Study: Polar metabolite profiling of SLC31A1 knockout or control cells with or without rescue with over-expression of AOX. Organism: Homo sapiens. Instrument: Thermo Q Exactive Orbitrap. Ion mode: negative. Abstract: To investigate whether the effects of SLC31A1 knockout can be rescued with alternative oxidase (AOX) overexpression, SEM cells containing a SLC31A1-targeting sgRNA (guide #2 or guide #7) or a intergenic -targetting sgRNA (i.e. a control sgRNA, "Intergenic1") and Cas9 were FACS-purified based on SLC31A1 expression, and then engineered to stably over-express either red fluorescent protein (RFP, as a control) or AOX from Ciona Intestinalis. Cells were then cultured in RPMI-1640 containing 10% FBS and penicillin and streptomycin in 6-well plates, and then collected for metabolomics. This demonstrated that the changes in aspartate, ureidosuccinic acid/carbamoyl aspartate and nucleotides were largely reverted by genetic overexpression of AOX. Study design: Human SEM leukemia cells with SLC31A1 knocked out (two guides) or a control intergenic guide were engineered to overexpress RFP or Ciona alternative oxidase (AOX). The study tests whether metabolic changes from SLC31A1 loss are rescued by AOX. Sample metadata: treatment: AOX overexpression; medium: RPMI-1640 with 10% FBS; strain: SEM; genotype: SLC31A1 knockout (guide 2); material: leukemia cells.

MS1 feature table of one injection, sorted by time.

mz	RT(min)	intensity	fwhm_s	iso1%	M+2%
200.953	11.44	2.0e5	12	-	-
338.967	11.44	2.0e5	12	-	-
221.939	11.44	1.9e5	6	-	-
201.041	11.44	1.7e5	28	-	-
197.913	11.44	1.2e5	23	-	-
154.947	11.44	1.1e5	9	-	-
226.932	11.44	1.1e5	3	-	-
149.955	11.44	1.0e5	8	-	-
269.015	11.44	1.0e5	21	-	-
137.036	11.44	9.9e4	8	-	-
179.020	11.44	8.4e4	21	-	-
131.999	11.44	7.8e4	8	-	-
260.010	11.44	7.6e4	5	-	-
322.982	11.44	7.4e4	6	-	-
397.063	11.44	7.4e4	12	-	-
521.059	11.44	7.1e4	5	-	-
376.895	11.44	7.1e4	5	-	-
290.948	11.47	3.7e5	11	11	17
204.980	11.47	1.7e5	14	-	-
277.018	11.47	1.4e5	15	-	-
292.068	11.47	1.2e5	35	-	-
88.996	11.47	1.1e5	9	-	-
461.094	11.47	1.1e5	37	-	-
262.025	11.47	8.7e4	12	-	-
165.067	11.47	8.6e4	23	-	-
134.047	11.47	8.1e4	20	-	-
531.033	11.47	8.0e4	11	21	-
281.015	11.47	7.6e4	12	-	-
140.035	11.47	7.4e4	20	-	-
419.068	11.47	7.0e4	10	-	-
88.991	11.49	4.2e5	9	-	-
110.970	11.49	2.8e5	20	-	-
89.010	11.49	2.6e5	12	-	-
88.965	11.49	2.5e5	9	-	-
153.990	11.49	2.0e5	5	-	-
155.035	11.49	1.6e5	31	-	-
202.942	11.49	1.3e5	11	-	-
251.077	11.49	1.1e5	10	-	-
166.975	11.49	1.1e5	12	-	-
201.052	11.49	1.0e5	9	-	-
143.035	11.49	1.0e5	25	-	-
168.984	11.49	1.0e5	6	-	-
204.999	11.52	1.1e6	14	-	-
364.053	11.52	3.3e5	15	25	-
321.009	11.52	3.0e5	17	-	-
273.006	11.52	2.5e5	3	-	-
336.058	11.52	2.3e5	31	-	-
200.966	11.52	2.2e5	18	-	-
257.981	11.52	1.9e5	5	-	-
235.010	11.52	1.7e5	11	-	-
247.008	11.52	1.1e5	5	-	-
87.045	11.52	9.9e4	44	-	-
154.994	11.52	9.5e4	47	-	-
107.991	11.52	9.0e4	14	-	-
146.046	11.52	8.9e4	32	-	-
259.007	11.52	8.4e4	11	-	-
432.986	11.52	7.9e4	8	-	-
312.943	11.52	7.7e4	5	-	-
409.044	11.54	6.3e5	23	16	-
408.047	11.54	1.6e5	23	-	-
305.063	11.54	1.5e5	12	-	-
336.065	11.56	7.7e4	61	-	-
203.020	11.57	1.0e6	14	-	-
265.020	11.57	2.5e5	18	-	-
471.100	11.57	1.5e5	15	-	-
611.151	11.57	1.3e5	17	31	-
588.077	11.57	1.1e5	13	16	-
231.051	11.57	1.1e5	19	-	-
406.044	11.57	8.6e4	12	-	-
173.082	11.57	6.9e4	11	-	-
379.033	11.59	3.1e5	3	-	-
257.981	11.59	2.4e5	3	-	-
538.085	11.59	8.2e4	12	-	-
465.070	11.59	7.6e4	11	-	-
225.538	11.59	7.4e4	6	-	-
425.095	11.62	4.9e5	38	-	-
108.004	11.62	4.1e5	6	-	-
617.156	11.62	2.9e5	11	32	12
210.973	11.62	2.9e5	23	-	-
187.025	11.62	1.6e5	29	-	-
89.011	11.62	1.1e5	9	-	-
157.051	11.62	9.6e4	20	-	-
157.014	11.62	8.6e4	8	-	-
328.980	11.62	8.4e4	14	-	-
139.004	11.62	8.2e4	20	-	-
313.004	11.65	6.7e5	43	9	-
231.015	11.65	2.7e5	20	-	-
363.094	11.65	1.8e5	13	-	-
288.950	11.65	1.7e5	18	-	-
452.082	11.65	1.3e5	12	-	-
198.061	11.65	1.2e5	9	-	-
308.073	11.65	9.5e4	11	36	-
142.015	11.67	2.1e5	21	-	-
197.911	11.67	1.2e5	8	-	-
272.041	11.67	1.2e5	11	-	-
393.048	11.67	1.0e5	7	-	-
185.112	11.67	1.0e5	20	-	-
170.995	11.67	9.9e4	8	-	-
187.098	11.67	9.2e4	11	-	-
459.079	11.67	8.4e4	18	-	-
261.073	11.67	8.0e4	14	-	-
159.030	11.67	7.5e4	18	-	-
441.090	11.67	6.8e4	14	-	-
293.052	11.69	4.4e5	18	-	-
96.960	11.70	1.4e6	14	-	-
308.979	11.70	3.8e5	18	-	-
186.005	11.70	3.4e5	17	-	-
211.002	11.70	1.6e5	15	-	-
216.909	11.70	1.3e5	6	-	-
129.031	11.70	9.4e4	35	-	-
169.008	11.70	8.4e4	18	-	-
98.956	11.70	6.7e4	6	-	-
154.014	11.72	1.5e6	18	7	-
213.982	11.72	1.2e6	21	-	-
513.091	11.72	5.7e5	15	17	-
108.004	11.72	5.6e5	5	-	-
217.036	11.72	5.4e5	17	-	-
482.962	11.72	5.1e5	17	15	-
365.037	11.72	3.2e5	15	-	-
391.033	11.72	2.2e5	20	-	-
347.026	11.72	1.6e5	17	-	-
512.095	11.72	1.5e5	10	-	-
251.962	11.72	1.2e5	14	-	-
118.942	11.72	1.2e5	12	-	-
84.009	11.72	1.1e5	57	-	-
129.092	11.72	1.1e5	26	-	-
479.068	11.72	1.1e5	12	-	-
611.113	11.72	1.0e5	17	-	-
306.998	11.72	9.5e4	9	-	-
112.004	11.72	9.0e4	11	-	-
304.982	11.72	8.5e4	11	-	-
390.037	11.72	7.8e4	11	-	-
424.054	11.72	7.7e4	17	-	-
99.020	11.72	7.4e4	26	-	-
120.999	11.72	6.7e4	12	-	-
504.931	11.74	1.9e5	12	28	14
320.063	11.74	1.8e5	23	-	-
347.062	11.74	1.0e5	43	-	-
124.017	11.75	3.6e5	11	-	-
511.075	11.75	1.4e5	17	-	-
426.098	11.75	8.6e4	25	22	-
229.036	11.75	7.8e4	8	-	-
352.042	11.75	7.5e4	9	-	-
380.065	11.75	6.8e4	9	-	-
350.042	11.77	2.1e5	9	-	-
390.982	11.77	1.4e5	32	10	-
153.019	11.77	8.7e4	26	-	-
197.976	11.80	8.4e5	20	-	-
351.038	11.80	5.8e5	13	-	-
153.990	11.80	4.2e5	20	-	-
233.030	11.80	2.3e5	20	-	-
362.052	11.80	1.7e5	12	-	-
153.946	11.80	1.5e5	28	-	-
185.987	11.80	9.1e4	12	-	-
439.074	11.80	7.2e4	8	-	-
290.968	11.82	1.4e5	9	-	-
244.046	11.85	4.9e5	11	11	-
153.946	11.85	3.5e5	9	-	-
198.063	11.85	3.4e5	6	-	-
138.986	11.85	3.1e5	15	-	-
443.021	11.85	2.9e5	14	35	-
449.076	11.85	2.4e5	23	-	-
312.008	11.85	2.0e5	43	-	-
237.025	11.85	1.4e5	11	-	-
305.063	11.85	1.3e5	8	-	-
123.994	11.85	1.3e5	12	-	-
419.085	11.85	1.2e5	12	39	-
164.018	11.85	1.2e5	21	-	-
399.058	11.85	1.1e5	10	-	-
196.025	11.85	1.0e5	9	-	-
201.986	11.85	8.9e4	6	-	-
152.036	11.85	8.1e4	38	-	-
327.058	11.85	7.9e4	6	-	-
108.004	11.88	1.6e6	8	-	-
136.994	11.88	1.2e6	15	-	-
207.015	11.88	1.2e6	15	-	-
135.986	11.88	7.8e5	14	-	-
110.991	11.88	7.8e5	17	-	-
125.007	11.88	6.6e5	17	-	-
198.060	11.88	4.8e5	14	-	-
124.994	11.88	3.9e5	18	-	-
439.054	11.88	3.4e5	8	21	-
139.994	11.88	2.5e5	12	-	-
168.984	11.88	2.4e5	15	-	-
294.994	11.88	1.9e5	14	-	-
96.004	11.88	1.7e5	18	-	-
300.037	11.88	1.4e5	11	-	-
438.058	11.88	1.2e5	11	-	-
503.982	11.88	1.1e5	6	-	-
379.069	11.88	9.9e4	11	-	-
467.068	11.88	9.8e4	23	-	-
95.014	11.88	8.0e4	8	-	-
197.977	11.90	1.3e6	15	-	-
107.991	11.90	4.1e5	15	-	-
98.490	11.90	3.1e5	12	-	-
212.990	11.90	2.4e5	17	-	-
135.057	11.90	1.7e5	289	-	-
124.998	11.90	9.4e4	14	-	-
241.217	11.90	9.1e4	5	-	-
110.970	11.90	8.1e4	11	-	-
381.069	11.90	8.0e4	8	-	-
310.989	11.90	8.0e4	12	-	-
361.078	11.90	7.1e4	8	-	-
235.943	11.90	6.9e4	5	-	-
198.986	11.93	1.1e6	18	-	-
151.994	11.93	9.3e5	17	-	-
154.002	11.93	7.6e5	18	-	-
226.018	11.93	3.8e5	69	20	-
156.996	11.93	3.6e5	18	-	-
351.058	11.93	2.5e5	17	-	-
219.969	11.93	2.3e5	21	-	-
154.050	11.93	2.2e5	9	-	-
182.994	11.93	1.6e5	17	-	-
167.989	11.93	1.4e5	18	-	-
156.004	11.93	1.3e5	11	-	-
110.000	11.93	1.3e5	15	-	-
309.965	11.93	1.3e5	14	-	-
491.105	11.93	1.2e5	10	-	-
495.080	11.93	1.1e5	19	-	-
135.045	11.93	9.5e4	8	-	-
123.986	11.93	8.1e4	18	-	-
233.155	11.93	7.9e4	5	-	-
132.995	11.93	7.3e4	6	-	-
344.979	11.93	7.3e4	17	-	-
418.963	11.93	6.9e4	12	-	-
360.030	11.95	9.3e4	15	-	-
241.036	11.95	8.1e4	11	-	-
333.047	11.95	1.6e6	27	-	-
453.089	11.95	8.2e5	57	-	-
421.063	11.95	4.4e5	17	-	-
156.001	11.95	3.4e5	21	-	-
583.117	11.95	1.5e5	21	-	-
126.986	11.95	1.5e5	15	-	-
497.078	11.95	1.3e5	11	-	-
123.994	11.95	1.3e5	8	-	-
119.035	11.95	1.3e5	15	-	-
121.041	11.95	1.2e5	135	-	-
507.100	11.95	1.0e5	46	-	-
408.087	11.95	1.0e5	5	-	-
315.036	11.95	8.9e4	5	-	-
124.987	11.95	8.6e4	14	-	-
257.982	11.95	7.6e4	8	-	-
235.027	11.95	6.7e4	9	-	-
359.026	11.98	5.1e5	18	-	-
321.047	11.98	4.1e5	26	16	-
229.959	11.98	1.7e5	30	-	-
109.007	11.98	1.4e5	17	-	-
448.078	11.98	1.2e5	16	-	-
100.988	11.98	1.2e5	12	-	-
535.095	11.98	1.1e5	5	-	-
280.983	11.98	8.9e4	8	-	-
377.053	11.98	8.1e4	5	-	-
411.079	11.98	8.0e4	11	-	-
243.015	11.98	7.8e4	8	-	-
90.992	11.98	6.9e4	6	-	-
153.947	12.00	2.0e5	11	-	-
211.002	12.00	1.0e5	18	-	-
185.082	12.00	1.0e5	61	-	-
360.972	12.00	9.9e4	13	-	-
84.009	12.00	8.2e4	126	-	-
584.121	12.00	6.9e4	9	-	-
247.010	12.03	5.3e5	12	-	-
318.047	12.03	2.5e5	37	-	-
111.020	12.03	1.9e5	374	-	-
604.071	12.03	1.2e5	14	30	-
458.903	12.03	1.1e5	22	-	-
339.993	12.03	1.1e5	18	-	-
357.047	12.03	1.1e5	20	-	-
249.026	12.03	7.3e4	14	-	-
422.067	12.03	7.3e4	23	-	-
454.093	12.05	1.4e5	42	33	-
291.036	12.05	3.2e5	46	15	-
171.139	12.05	1.7e5	419	-	-
150.002	12.05	1.1e5	26	-	-
235.046	12.05	7.4e4	5	-	-
469.084	12.08	2.9e5	20	-	-
198.062	12.08	2.1e5	11	-	-
481.978	12.08	1.9e5	18	-	-
274.057	12.08	1.5e5	10	-	-
301.021	12.08	1.3e5	19	-	-
86.025	12.08	8.6e4	8	-	-
153.019	12.08	8.5e4	122	-	-
516.966	12.08	7.2e4	9	-	-
335.062	12.10	4.4e5	76	-	-
101.061	12.10	9.7e4	47	-	-
171.030	12.10	8.4e4	35	-	-
138.002	12.10	8.1e4	71	-	-
297.083	12.10	7.3e4	14	-	-
197.978	12.13	3.9e5	12	-	-
153.991	12.13	2.9e5	22	-	-
395.084	12.13	2.2e5	31	-	-
263.041	12.13	2.0e5	26	17	-
287.041	12.13	1.9e5	25	-	-
449.094	12.13	1.4e5	15	-	-
185.112	12.13	1.1e5	327	-	-
171.067	12.13	1.0e5	345	-	-
493.064	12.13	9.1e4	20	-	-
485.022	12.13	8.6e4	12	-	-
345.047	12.13	7.7e4	36	-	-
124.017	12.13	7.6e4	20	-	-
461.058	12.16	9.0e5	17	19	-
369.000	12.16	1.7e5	16	-	-
247.046	12.16	1.3e5	23	-	-
465.090	12.16	7.0e4	20	-	-
212.003	12.18	4.4e5	157	-	-
88.004	12.18	3.4e5	351	-	-
143.072	12.18	1.1e5	353	-	-
219.015	12.18	9.1e4	23	-	-
251.470	12.18	8.6e4	13	-	-
177.041	12.18	6.9e4	49	-	-
87.009	12.21	6.4e5	21	-	-
421.044	12.21	4.0e5	13	-	-
267.072	12.21	2.5e5	14	-	-
559.098	12.21	1.7e5	14	18	-
319.048	12.21	8.9e4	19	-	-
385.063	12.21	7.7e4	28	-	-
173.082	12.21	7.5e4	8	-	-
288.036	12.21	7.4e4	14	-	-
237.025	12.23	2.0e5	14	-	-
189.021	12.23	1.3e5	23	-	-
193.036	12.23	9.3e4	37	-	-
142.015	12.23	7.3e4	171	-	-
257.031	12.25	3.9e5	17	-	-
337.059	12.25	8.1e4	14	-	-
339.058	12.26	8.7e5	17	14	-
259.046	12.26	6.1e5	29	11	-
362.042	12.26	5.7e5	20	-	-
137.036	12.26	1.5e5	379	-	-
417.069	12.26	1.5e5	26	-	-
363.057	12.26	9.4e4	23	-	-
420.048	12.26	9.0e4	15	-	-
487.073	12.26	6.8e4	14	-	-
251.041	12.28	7.6e4	18	-	-
116.983	12.28	1.2e6	6	-	-
128.035	12.28	8.0e5	12	-	-
229.977	12.28	1.7e5	52	-	-
112.999	12.28	1.3e5	345	-	-
355.052	12.28	7.1e4	15	-	-
127.040	12.28	6.7e4	57	-	-
307.031	12.30	4.8e5	12	-	-
378.049	12.30	3.5e5	26	26	-
449.057	12.30	2.1e5	65	-	-
599.112	12.30	1.1e5	18	-	-
533.079	12.31	1.5e5	43	-	-
197.977	12.31	1.4e5	11	-	-
219.051	12.31	9.7e4	28	-	-
185.987	12.31	9.1e4	65	-	-
611.114	12.31	9.0e4	15	27	-
89.024	12.33	9.6e5	141	-	-
198.004	12.33	8.6e5	71	9	-
431.048	12.33	1.8e5	23	27	-
317.052	12.33	1.1e5	27	-	-
377.053	12.33	8.7e4	25	-	-
509.079	12.33	8.5e4	40	-	-
112.004	12.33	7.9e4	62	-	-
273.062	12.33	7.6e4	9	-	-
169.008	12.33	7.5e4	80	-	-
308.035	12.33	7.3e4	12	-	-
306.986	12.36	1.5e6	3	9	-
207.015	12.36	1.1e6	6	-	-
364.991	12.36	8.5e5	3	17	-
379.033	12.36	6.6e5	3	-	-
259.985	12.36	3.6e5	5	-	-
391.033	12.36	1.6e5	4	-	-
87.045	12.36	9.0e4	347	-	-
350.976	12.36	8.9e4	3	-	-
276.987	12.36	8.9e4	5	-	-
260.993	12.36	8.2e4	5	-	-
235.027	12.36	7.6e4	6	-	-
383.048	12.39	2.5e5	34	-	-
249.025	12.39	2.0e5	14	-	-
141.019	12.39	1.9e5	46	-	-
403.052	12.41	1.5e5	23	18	-
371.027	12.41	2.0e5	17	-	-
565.106	12.41	1.2e5	54	30	-
341.016	12.41	9.4e4	18	-	-
159.066	12.41	6.7e4	204	-	-
405.068	12.44	1.7e5	61	22	-
115.076	12.44	1.3e5	366	-	-
117.986	12.44	1.2e5	20	-	-
487.095	12.44	7.1e4	23	-	-
312.037	12.46	3.1e5	17	16	-
428.058	12.46	9.2e4	20	-	-
216.015	12.49	9.0e5	25	-	-
451.074	12.49	3.3e5	48	-	-
172.025	12.49	3.0e5	28	-	-
91.022	12.51	4.8e5	341	-	-
261.025	12.51	4.7e5	31	10	-
125.024	12.51	2.5e5	43	-	-
426.058	12.51	1.6e5	20	-	-
146.025	12.51	1.2e5	348	-	-
197.997	12.51	8.9e4	9	-	-
391.053	12.54	1.4e5	40	-	-
427.054	12.57	5.6e5	30	-	-
361.042	12.57	4.8e5	20	-	-
381.032	12.57	1.8e5	18	-	-
387.058	12.59	2.4e5	20	17	-
353.037	12.59	2.8e5	15	-	-
154.003	12.59	1.1e5	14	-	-
515.090	12.64	2.7e5	35	23	-
